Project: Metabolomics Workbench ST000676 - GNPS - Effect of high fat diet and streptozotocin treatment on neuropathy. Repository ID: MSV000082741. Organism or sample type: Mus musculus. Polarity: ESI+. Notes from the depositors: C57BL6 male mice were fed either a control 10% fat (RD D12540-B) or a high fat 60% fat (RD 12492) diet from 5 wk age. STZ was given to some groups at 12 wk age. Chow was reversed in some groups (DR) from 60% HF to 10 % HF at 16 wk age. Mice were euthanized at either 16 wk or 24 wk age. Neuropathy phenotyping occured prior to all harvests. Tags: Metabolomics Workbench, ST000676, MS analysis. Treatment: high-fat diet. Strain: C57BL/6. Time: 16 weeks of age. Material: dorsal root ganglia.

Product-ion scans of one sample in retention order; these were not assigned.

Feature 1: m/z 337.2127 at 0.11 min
strong (>30%): 59.0612
medium (5-30%): 279.0849
weak (<5%): 216.9449 201.0390

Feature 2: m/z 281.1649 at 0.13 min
strong (>30%): 151.0229 150.0220 149.0183
medium (5-30%): 207.0846 206.0823
weak (<5%): 263.1599 236.9297 205.0792 197.0880 123.0290 122.0269 121.0248 93.0301 84.0790

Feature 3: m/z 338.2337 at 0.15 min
strong (>30%): 59.0625
medium (5-30%): 321.2013 296.9573 280.0930 279.1576 279.0893 149.0231 60.0818 60.0658
weak (<5%): 321.2573 321.1695 303.1840 296.1939 279.1681 277.1206 246.1870 148.8932 88.1160

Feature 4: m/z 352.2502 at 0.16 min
strong (>30%): 352.2506 74.0977
medium (5-30%): 335.3001 335.2345 334.1852 279.0945 59.0613
weak (<5%): 335.2776 335.1942 335.1639 317.2520 293.0107 289.9107 274.9409 269.1107 201.0462 198.1311 88.1123

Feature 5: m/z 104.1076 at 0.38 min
strong (>30%): 104.1049 60.0821
medium (5-30%): 58.0663
weak (<5%): 59.8987 59.0741 57.8916 56.0515

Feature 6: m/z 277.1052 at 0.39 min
strong (>30%): 277.1037 112.8956
weak (<5%): 136.9382 96.9219

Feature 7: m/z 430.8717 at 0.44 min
strong (>30%): 430.8699 332.8943 234.9163 136.9397
weak (<5%): 333.0699 328.1605 251.0308 234.1745

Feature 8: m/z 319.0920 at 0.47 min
strong (>30%): 220.9405 138.9376 136.9397
medium (5-30%): 274.9143 236.9149 234.9153 220.9043 218.9436 122.9248 94.9300
weak (<5%): 227.2052 221.0122 176.9341 176.8765 160.9003 112.8959

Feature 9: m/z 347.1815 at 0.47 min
strong (>30%): 347.1826
medium (5-30%): 287.0782 265.1044 185.1684 166.9506 136.9385 120.9653
weak (<5%): 330.1635 329.2157 265.1309 265.0229 249.1173 249.0925 249.0292 249.0024 138.9738 136.9748 114.8965

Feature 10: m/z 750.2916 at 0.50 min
strong (>30%): 364.1198
medium (5-30%): 750.2926 425.1364

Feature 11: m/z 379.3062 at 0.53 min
strong (>30%): 379.3036 88.1124
medium (5-30%): 362.2388 362.1244 344.2360 334.9286 319.1197 304.1996 295.2090 292.2035 250.0848 164.0191 114.8937
weak (<5%): 297.1150 281.1419 281.1215 232.0758 116.0539

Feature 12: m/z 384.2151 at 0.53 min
strong (>30%): 384.2172
medium (5-30%): 367.2671 59.0624
weak (<5%): 367.3509 366.1643 331.2674 331.2366 302.1538 302.1424 296.0875 289.2145 233.1677 175.1351 136.9365 117.0919
